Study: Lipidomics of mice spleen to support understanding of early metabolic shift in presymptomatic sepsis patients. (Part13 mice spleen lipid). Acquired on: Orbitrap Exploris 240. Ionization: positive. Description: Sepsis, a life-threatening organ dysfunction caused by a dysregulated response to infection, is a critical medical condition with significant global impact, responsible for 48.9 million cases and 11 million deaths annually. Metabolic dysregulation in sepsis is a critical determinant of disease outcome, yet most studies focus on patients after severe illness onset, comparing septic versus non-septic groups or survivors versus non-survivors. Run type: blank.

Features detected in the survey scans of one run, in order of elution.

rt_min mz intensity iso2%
12.73 862.251 9.5e4 64
12.75 782.579 4.7e4 -
12.84 718.295 1.5e5 20
12.91 486.867 5.1e4 -
12.98 447.283 5.1e4 -
13.04 1039.022 5.0e4 -
13.06 617.385 7.0e4 -
13.06 579.362 5.3e4 -
13.07 587.868 6.2e4 -
13.08 572.437 1.5e5 -
13.08 937.571 9.1e4 -
13.08 849.519 8.4e4 -
13.08 631.393 7.7e4 -
13.08 540.410 7.4e4 -
13.08 338.342 7.1e4 -
13.08 565.855 7.0e4 -
13.08 1024.620 7.0e4 -
13.08 688.521 6.3e4 -
13.08 453.398 6.0e4 -
13.08 413.266 5.0e4 -
13.08 391.284 4.9e4 -
13.09 573.359 8.6e4 -
13.09 820.499 8.0e4 -
13.09 776.473 7.7e4 -
13.09 617.466 6.5e4 -
13.09 551.345 6.5e4 -
13.10 838.613 1.1e5 -
13.10 557.348 7.9e4 -
13.10 1034.677 6.4e4 -
13.11 1053.531 1.2e5 -
13.11 636.479 9.4e4 -
13.11 380.337 9.4e4 -
13.11 637.970 7.8e4 -
13.12 857.840 1.7e5 -
13.12 846.232 1.5e5 -
13.12 426.343 1.4e5 -
13.12 787.202 1.2e5 -
13.12 543.340 1.1e5 -
13.12 565.354 1.1e5 -
13.12 756.055 1.1e5 -
13.12 908.552 1.1e5 -
13.12 891.646 1.0e5 -
13.12 587.366 9.4e4 -
13.12 642.478 8.9e4 -
13.13 335.279 1.1e5 -
13.13 615.454 1.1e5 -
13.13 996.604 9.4e4 -
13.13 245.100 9.1e4 -
13.13 964.706 8.5e4 -
13.15 484.384 2.2e5 -
13.15 750.803 1.9e5 -
13.15 855.338 1.1e5 -
13.15 537.535 1.1e5 -
13.15 686.506 1.0e5 -
13.15 527.435 9.4e4 -
13.16 765.574 2.0e5 -
13.16 884.648 1.6e5 -
13.16 644.494 1.3e5 -
13.16 610.625 1.2e5 -
13.16 813.096 1.0e5 -
13.17 791.912 2.1e5 -
13.17 794.248 2.1e5 -
13.17 1067.541 1.9e5 -
13.17 858.240 1.5e5 -
13.17 748.214 1.4e5 -
13.17 731.203 1.4e5 -
13.18 788.954 2.2e5 -
13.18 728.964 1.9e5 -
13.18 779.904 1.8e5 -
13.18 858.042 1.6e5 -
13.19 775.067 2.2e5 -
13.19 868.645 2.1e5 -
13.19 1038.768 1.9e5 -
13.19 748.806 1.9e5 -
13.19 682.179 1.7e5 -
13.19 1014.249 1.7e5 -
13.19 616.463 1.6e5 -
13.20 721.204 2.3e5 -
13.20 1101.323 2.2e5 -
13.20 528.411 2.1e5 -
13.20 765.227 2.0e5 -
13.20 914.346 1.9e5 -
13.20 731.037 1.9e5 -
13.20 789.245 1.8e5 -
13.20 871.637 1.6e5 -
13.21 1097.313 2.3e5 -
13.21 734.969 2.0e5 -
13.21 776.322 1.9e5 -
13.21 662.497 1.7e5 -
13.22 584.473 2.3e5 -
13.22 955.705 2.3e5 -
13.22 792.958 2.2e5 -
13.22 798.335 2.0e5 -
13.22 808.759 2.0e5 -
13.22 658.511 1.9e5 -
13.22 789.333 1.9e5 -
13.23 803.919 2.2e5 -
13.23 1006.724 2.2e5 -
13.23 897.663 2.2e5 -
13.23 600.468 2.1e5 -
